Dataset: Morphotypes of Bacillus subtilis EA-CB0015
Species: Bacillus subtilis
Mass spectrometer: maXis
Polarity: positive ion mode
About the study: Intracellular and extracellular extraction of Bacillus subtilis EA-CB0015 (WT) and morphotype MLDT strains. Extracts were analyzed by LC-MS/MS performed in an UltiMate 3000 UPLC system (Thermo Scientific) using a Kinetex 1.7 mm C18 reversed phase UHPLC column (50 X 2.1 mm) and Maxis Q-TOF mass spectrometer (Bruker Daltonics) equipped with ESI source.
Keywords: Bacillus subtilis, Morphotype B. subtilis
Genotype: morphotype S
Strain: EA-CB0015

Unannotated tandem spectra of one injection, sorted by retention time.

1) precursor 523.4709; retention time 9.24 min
95.089 42
97.104 11
109.104 62
111.121 7
123.120 32
137.098 6
137.132 21
151.147 8
207.214 8
211.202 7
221.223 10
225.220 19
226.227 11
523.470 100

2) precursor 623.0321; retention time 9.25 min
289.941 7
331.952 13
351.958 9
393.968 21
395.964 6
413.976 11
415.972 15
455.986 23
475.990 25
477.987 36
540.006 100
541.006 12
558.016 35
623.031 85

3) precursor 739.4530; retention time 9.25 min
95.089 7
109.103 7
198.975 99
216.986 14
285.241 15
299.260 13
383.315 7
511.259 8
523.473 100
524.475 40
551.497 22
565.519 7
567.322 9
739.451 73

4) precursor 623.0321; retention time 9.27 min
331.952 12
351.958 8
393.968 29
413.974 12
415.973 11
455.988 14
457.981 7
475.990 27
477.989 38
478.987 6
540.006 100
541.008 9
558.014 35
623.034 93

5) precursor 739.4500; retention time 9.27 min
176.994 8
198.975 100
216.984 15
285.241 10
299.259 9
313.272 7
383.316 9
461.227 7
523.470 66
524.476 21
525.471 7
551.508 14
565.517 17
739.455 60

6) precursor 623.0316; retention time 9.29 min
289.945 8
331.952 17
351.958 15
393.970 26
413.977 16
415.967 12
455.989 24
457.984 9
475.991 22
477.988 44
540.006 100
541.011 10
558.017 32
623.032 86

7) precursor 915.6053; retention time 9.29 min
195.002 1
259.166 1
299.256 4
300.259 3
327.287 4
328.293 1
551.502 2
552.509 2
553.501 2
645.346 8
646.352 4
673.376 4
674.383 2
915.604 100

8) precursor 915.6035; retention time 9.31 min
299.258 3
300.264 2
313.276 1
314.270 1
327.288 3
328.294 2
551.517 1
552.503 2
645.345 11
646.350 3
659.359 1
673.373 4
674.384 1
915.604 100

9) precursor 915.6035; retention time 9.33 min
195.003 2
299.255 3
300.262 2
313.267 2
314.280 2
327.286 2
552.512 2
645.347 6
646.346 3
659.362 3
660.359 2
673.374 3
674.384 2
915.605 100

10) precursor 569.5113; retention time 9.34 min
95.090 14
96.095 9
165.167 14
253.258 10
285.237 16
286.242 10
299.256 100
300.255 15
311.311 23
312.324 10
313.271 77
327.286 66
328.293 31
551.488 14

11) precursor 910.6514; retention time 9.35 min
127.039 17
195.001 16
198.975 43
299.258 100
300.259 26
313.274 87
314.274 16
327.287 72
328.300 17
341.312 25
551.503 87
552.506 32
739.460 39
740.446 24

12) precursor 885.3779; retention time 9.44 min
164.010 5
195.003 100
196.006 4
198.971 4
523.463 13
717.466 18
718.463 6
739.449 7

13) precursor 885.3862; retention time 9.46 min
195.003 100
196.009 6
523.472 19
545.454 5
717.466 19
718.473 9
739.454 7

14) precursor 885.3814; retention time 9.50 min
195.003 100
196.007 4
198.975 4
523.470 12
717.468 15
718.475 6
739.447 4
740.449 4

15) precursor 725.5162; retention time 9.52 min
95.092 11
198.971 5
285.243 10
469.277 26
470.279 8
495.255 7
497.311 9
498.305 9
537.483 12
551.328 12
551.504 30
552.507 25
685.422 6
725.521 100

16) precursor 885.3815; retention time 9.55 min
195.003 100
196.006 5
523.471 10
524.471 9
717.465 14
718.474 7
739.446 7

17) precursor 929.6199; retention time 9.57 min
110.109 2
195.006 7
299.260 7
342.305 3
565.510 2
566.534 2
631.328 2
645.348 12
646.352 2
659.363 11
675.370 2
687.220 2
687.430 3
929.621 100

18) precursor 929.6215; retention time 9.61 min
195.005 3
299.258 4
300.259 2
301.262 1
341.304 2
347.086 1
565.515 2
566.528 2
645.344 11
646.345 3
673.365 2
687.391 5
688.395 1
929.622 100

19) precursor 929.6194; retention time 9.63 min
195.005 1
299.255 3
300.266 1
341.303 2
365.101 2
405.153 1
566.513 2
567.517 1
645.342 13
646.347 3
659.362 1
687.378 4
688.400 2
929.624 100

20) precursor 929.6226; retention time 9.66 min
137.062 3
145.053 3
195.003 7
299.259 3
301.265 4
324.122 2
565.528 3
566.538 3
585.277 3
645.341 11
646.343 3
687.385 7
688.417 4
929.621 100

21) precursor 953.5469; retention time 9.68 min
149.065 9
163.117 18
205.124 7
415.178 15
471.238 7
563.227 100
564.228 28
619.291 50
620.295 16
675.353 38
676.362 27
729.294 11
731.418 21
732.427 17

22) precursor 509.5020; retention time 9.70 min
163.083 5
226.215 30
253.260 18
254.246 98
255.250 11
256.272 6
271.271 14
272.283 5
281.298 14
282.276 100
283.280 13
299.300 10
310.309 30
311.308 12

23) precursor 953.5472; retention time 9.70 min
149.061 13
163.114 19
205.128 17
415.168 31
563.229 100
564.229 29
565.231 11
619.288 72
620.294 32
621.300 15
675.354 40
676.363 34
731.411 19
732.428 14

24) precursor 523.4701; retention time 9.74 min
95.065 8
95.089 47
96.093 12
97.106 10
109.081 7
109.104 39
111.121 8
112.125 9
123.118 25
137.132 25
193.192 17
211.207 18
239.239 11
523.470 100

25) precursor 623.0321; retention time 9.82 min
289.944 9
331.947 9
351.959 10
393.971 20
413.975 12
415.972 14
455.987 23
457.984 9
475.989 23
477.990 35
540.003 100
541.006 8
558.012 31
623.031 78

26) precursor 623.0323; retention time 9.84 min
289.942 7
331.953 10
351.961 10
353.954 7
393.968 13
413.974 10
415.975 14
455.984 25
475.989 15
477.987 36
540.005 100
540.995 9
558.013 31
623.031 85

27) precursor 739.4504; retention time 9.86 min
198.975 100
216.986 10
285.241 6
313.271 6
461.224 6
483.209 5
523.470 44
524.477 13
551.497 5
739.451 47

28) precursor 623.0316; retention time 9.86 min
274.930 9
331.950 13
353.956 8
393.968 24
413.977 18
415.971 21
455.988 22
457.980 7
475.994 22
477.988 36
540.004 100
541.013 13
558.015 34
623.030 77

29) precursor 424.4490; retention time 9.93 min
97.072 2
100.083 2
111.120 3
116.109 2
130.125 2
179.112 2
182.081 2
183.115 2
200.204 4
235.090 2
256.231 3
256.263 28
257.267 8
424.447 100

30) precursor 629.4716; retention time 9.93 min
173.114 2
175.073 3
209.095 3
223.067 3
261.143 3
293.152 3
306.159 3
377.179 3
378.207 3
383.168 3
388.239 3
486.368 2
627.475 5
629.472 100

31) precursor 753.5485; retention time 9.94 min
198.976 14
211.207 6
285.239 7
299.260 8
363.169 8
461.315 6
483.285 20
484.288 7
485.301 6
511.322 11
523.470 19
524.471 7
565.520 7
753.553 100

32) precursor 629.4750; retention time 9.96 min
108.091 10
147.122 10
159.124 9
194.162 14
223.065 13
239.099 9
249.147 73
355.067 14
359.028 9
509.444 12
527.359 9
550.446 9
627.557 10
629.476 100

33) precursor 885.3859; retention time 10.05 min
195.004 100
523.462 11
545.457 4
717.473 16
718.471 7
739.452 13

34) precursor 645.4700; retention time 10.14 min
203.067 11
223.095 23
224.111 8
251.128 14
331.110 8
477.341 9
499.335 9
514.368 14
543.403 100
544.407 54
545.470 13
642.587 11
643.445 18
645.471 72

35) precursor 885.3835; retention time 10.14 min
195.003 100
198.975 9
523.468 14
545.449 4
717.467 21
718.466 5
739.445 7

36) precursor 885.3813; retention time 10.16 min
176.993 4
195.002 100
198.969 5
523.474 12
524.478 8
717.468 20
718.491 4

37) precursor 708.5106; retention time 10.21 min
439.204 16
495.265 89
496.271 28
497.270 6
523.468 12
551.330 100
552.332 33
553.337 11
607.389 77
608.395 25
609.397 7
663.453 43
664.455 20
665.458 7

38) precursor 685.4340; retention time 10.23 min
685.433 100

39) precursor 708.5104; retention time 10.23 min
439.200 17
440.207 5
495.263 96
496.267 25
497.270 5
551.326 100
552.330 34
553.335 7
607.389 78
608.393 34
609.397 8
663.453 53
664.455 20
665.463 5

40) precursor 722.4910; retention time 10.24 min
195.002 8
439.200 19
495.263 89
496.266 28
551.325 90
552.330 31
553.331 7
607.387 66
608.391 29
609.393 5
663.449 32
664.454 16
685.432 100
686.438 5

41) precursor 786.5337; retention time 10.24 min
123.094 7
124.089 100
125.085 22
495.265 18
496.271 6
551.327 22
552.331 8
607.390 17
608.394 6
663.453 11
664.456 4

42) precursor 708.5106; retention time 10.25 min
439.201 18
440.204 5
495.263 91
496.266 26
497.269 5
551.324 100
552.329 32
553.332 6
607.387 78
608.390 31
609.395 7
663.450 42
664.456 20
665.456 4

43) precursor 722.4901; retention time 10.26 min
439.201 20
440.204 5
495.263 100
496.267 31
497.271 5
551.326 93
552.331 33
553.332 6
607.389 66
608.393 26
609.397 6
663.453 32
664.457 14
685.434 81

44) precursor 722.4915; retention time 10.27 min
195.003 5
439.201 16
495.263 83
496.267 24
551.326 84
552.329 31
553.334 6
607.389 64
608.395 26
609.397 6
663.453 30
664.455 14
685.434 100
686.437 5

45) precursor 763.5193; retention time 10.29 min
98.076 16
101.075 100
102.077 8
102.132 11
195.004 13

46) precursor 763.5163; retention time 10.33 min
98.072 13
101.045 5
101.075 100
102.077 14
102.098 7
102.129 10
104.112 10
107.095 5
195.005 38
235.136 4
250.256 7
483.262 7
495.270 6
525.325 5

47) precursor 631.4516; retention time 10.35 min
100.911 7
204.151 6
233.171 8
279.165 7
291.134 12
311.293 9
335.167 6
342.982 7
357.045 7
360.019 6
563.464 100
564.466 43
565.468 9
629.470 19

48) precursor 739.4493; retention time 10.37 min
198.974 100
199.978 5
216.985 9
273.175 6
285.243 6
301.209 6
313.274 4
461.225 5
483.201 4
523.471 34
524.473 10
739.450 46

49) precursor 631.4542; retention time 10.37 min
111.078 6
123.121 6
139.094 6
166.993 5
247.220 6
285.240 12
313.280 5
344.966 5
563.462 100
564.464 34
565.445 8
565.473 6
622.039 8
629.469 11

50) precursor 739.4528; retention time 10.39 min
111.123 8
176.997 7
198.974 100
211.204 8
216.986 13
225.224 8
285.243 17
301.211 6
313.275 11
483.215 8
489.262 7
523.473 68
524.471 19
739.445 60

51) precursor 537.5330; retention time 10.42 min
281.292 13
282.277 100
283.280 16
299.304 13

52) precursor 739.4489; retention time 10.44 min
198.974 100
216.984 12
285.241 5
313.270 5
461.225 6
483.201 6
523.469 28
524.474 6
739.450 58

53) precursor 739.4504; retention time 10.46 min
198.974 100
216.981 9
313.270 5
461.224 4
523.469 22
524.471 9
739.448 50

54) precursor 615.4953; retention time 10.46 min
161.049 3
177.090 5
197.071 5
327.091 2
329.207 2
363.198 3
455.403 3
544.461 3
559.502 6
560.500 3
571.430 2
613.477 57
615.497 100

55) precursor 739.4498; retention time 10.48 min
198.975 100
216.985 15
239.234 7
273.179 6
285.241 6
461.228 7
483.208 5
523.470 33
524.468 14
551.503 5
739.452 53

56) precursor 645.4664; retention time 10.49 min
118.091 8
135.115 6
173.062 6
197.123 7
254.121 6
267.114 12
299.271 7
301.205 6
341.196 6
523.477 7
543.352 6
577.481 100
578.481 25
643.525 7

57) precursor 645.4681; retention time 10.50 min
135.119 6
176.022 6
187.077 5
204.192 6
225.088 7
227.098 6
238.124 5
265.122 5
273.198 6
574.406 6
577.403 6
577.478 100
578.482 25
579.497 11

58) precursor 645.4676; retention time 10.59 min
120.966 5
225.083 4
252.133 5
279.161 4
301.210 5
577.386 7
577.480 100
578.484 36
579.488 12

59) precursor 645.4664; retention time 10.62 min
161.097 4
204.967 5
249.111 4
299.249 6
577.476 100
578.481 49
579.479 10
587.415 4

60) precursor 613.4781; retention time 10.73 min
125.086 3
136.025 3
199.124 2
257.246 3
285.245 3
292.098 3
299.258 7
310.306 3
313.266 5
327.296 3
527.381 3
537.488 5
611.326 2
613.480 100

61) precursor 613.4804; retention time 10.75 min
135.092 2
149.137 2
181.120 2
210.083 2
233.152 2
299.262 3
305.135 1
313.276 3
367.173 2
443.349 2
455.378 2
537.417 2
585.385 2
613.482 100

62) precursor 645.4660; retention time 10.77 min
299.258 11
313.278 5
321.236 8
336.251 4
527.356 8
577.392 8
577.477 100
578.482 29
579.482 12

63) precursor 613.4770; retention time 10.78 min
123.050 5
137.059 5
197.074 7
211.099 5
237.113 11
252.124 5
253.137 5
311.149 5
311.296 6
409.186 6
463.258 6
464.408 6
527.392 9
613.474 100

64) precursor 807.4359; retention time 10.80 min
176.996 8
194.097 5
198.975 75
200.969 7
216.980 12
307.145 6
401.177 6
451.224 6
461.367 5
511.256 8
538.488 10
577.472 6
739.451 100
740.447 29

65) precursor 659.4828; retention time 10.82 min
237.098 5
287.191 12
336.223 5
523.472 4
537.498 11
538.487 8
559.464 9
591.494 100
592.493 45
593.504 11
657.441 6

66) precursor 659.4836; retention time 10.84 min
315.227 6
349.210 4
537.481 10
538.492 6
559.459 7
591.496 100
592.498 42
593.497 5

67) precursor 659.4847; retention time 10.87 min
120.970 13
239.233 7
287.193 8
299.137 7
409.208 12
489.235 7
495.265 11
537.485 15
538.481 11
555.650 7
559.464 16
560.477 8
591.493 100
592.498 47

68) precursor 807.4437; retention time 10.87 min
115.970 7
198.976 100
199.979 16
216.981 21
237.103 6
356.389 7
423.169 6
483.184 7
665.426 7
701.443 7
739.453 94
740.365 7
740.457 49
741.450 18

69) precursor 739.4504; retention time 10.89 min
198.974 100
216.985 11
461.225 6
523.473 9
739.450 54

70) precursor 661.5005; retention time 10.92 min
239.236 1
319.185 1
335.184 1
409.220 2
439.202 1
495.264 2
529.261 1
591.496 16
592.495 5
593.490 2
607.381 1
633.466 1
659.539 1
661.501 100

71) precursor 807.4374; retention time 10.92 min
198.974 77
216.983 11
273.180 7
736.484 5
739.449 100
740.449 37
741.457 7

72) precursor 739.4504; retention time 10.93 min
176.993 4
198.975 100
199.977 6
216.985 16
301.209 4
461.218 5
483.209 6
523.473 9
524.474 6
739.451 53

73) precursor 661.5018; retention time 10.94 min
409.218 4
591.496 100
592.502 36
593.499 8
659.516 11
661.502 91

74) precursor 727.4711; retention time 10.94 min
95.092 8
158.966 14
195.008 28
198.968 7
237.140 9
537.481 8
551.512 13
591.495 80
592.504 26
593.484 13
685.436 100
686.439 56
687.437 11
724.546 7

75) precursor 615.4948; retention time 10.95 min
132.093 2
181.082 3
265.138 3
267.094 3
293.979 2
297.169 2
323.148 2
493.293 3
501.349 3
502.349 2
529.385 4
612.602 2
613.480 3
615.496 100

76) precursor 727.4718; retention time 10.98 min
132.101 12
178.074 8
195.005 22
367.173 8
537.491 17
551.465 8
591.491 62
592.490 21
671.450 9
685.377 8
685.433 100
686.452 18
687.447 10
725.451 11

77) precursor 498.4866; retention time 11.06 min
124.052 6
235.121 6
237.107 11
256.261 55
257.261 8
269.202 10
269.244 100
270.248 10
293.168 5
309.156 6
311.290 7
407.198 6
441.800 5
498.481 25

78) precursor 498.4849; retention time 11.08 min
123.045 6
149.104 6
179.063 7
193.090 6
200.096 8
220.066 7
256.264 100
257.263 42
269.246 78
270.247 35
293.131 8
305.233 6
318.791 6
498.487 47

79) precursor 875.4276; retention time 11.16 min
167.976 5
192.077 4
198.975 26
212.986 4
238.972 5
301.223 5
399.185 4
591.485 5
739.450 100
740.453 17
872.690 4

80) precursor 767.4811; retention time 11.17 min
133.105 7
193.080 9
198.974 100
216.990 22
267.123 9
437.211 10
453.246 8
497.216 12
551.499 14
552.501 10
630.503 8
765.410 8
765.852 9
767.481 59

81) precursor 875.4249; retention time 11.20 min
123.043 6
194.999 9
198.973 53
216.986 7
226.955 9
267.122 5
467.098 5
495.279 4
629.531 5
739.393 20
739.448 100
740.378 6
740.452 27
741.445 6

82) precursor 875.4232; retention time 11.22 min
151.036 6
158.965 12
198.974 53
216.982 10
226.944 10
238.966 6
367.300 6
398.980 6
415.015 6
441.921 7
565.178 7
739.443 100
740.464 28
741.449 10

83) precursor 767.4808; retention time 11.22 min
176.988 14
181.085 9
192.995 6
198.974 100
199.976 7
287.204 9
316.190 6
327.273 9
343.009 6
379.137 7
451.208 7
511.248 6
551.500 7
767.482 35

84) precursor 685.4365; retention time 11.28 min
165.092 5
179.008 4
181.083 10
205.044 5
289.143 4
365.131 4
502.484 4
553.389 5
565.506 5
587.485 5
615.487 6
682.587 4
683.570 6
685.433 100

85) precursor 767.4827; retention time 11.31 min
124.047 14
124.090 7
165.049 7
181.088 10
198.973 100
199.986 8
216.986 19
240.895 7
315.234 7
415.227 8
423.182 8
475.173 8
551.497 8
767.478 50

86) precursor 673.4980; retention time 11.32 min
106.971 4
164.047 8
251.070 4
330.252 5
551.497 11
552.485 5
553.500 7
605.426 6
605.515 100
606.371 5
606.449 5
606.511 36
607.527 9
671.378 6

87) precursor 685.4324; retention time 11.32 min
123.042 5
162.016 7
193.082 6
193.184 5
195.006 6
212.100 5
247.163 6
275.071 5
293.139 5
302.025 6
355.076 5
363.195 5
565.516 5
685.436 100

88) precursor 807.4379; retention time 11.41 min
158.967 4
198.974 85
216.988 7
238.968 4
301.207 4
461.227 7
483.203 5
739.454 100
740.460 37
741.461 9
807.449 4

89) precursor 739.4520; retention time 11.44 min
198.975 100
216.985 16
461.224 6
483.207 5
523.467 7
739.451 49

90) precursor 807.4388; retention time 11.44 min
158.964 6
198.975 82
216.982 13
226.954 5
356.395 5
483.198 7
511.236 4
736.491 5
739.451 100
740.393 7
740.457 40
741.461 12

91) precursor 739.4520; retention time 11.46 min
198.975 100
216.985 12
273.183 5
461.221 4
483.209 6
489.260 4
523.476 7
739.453 53
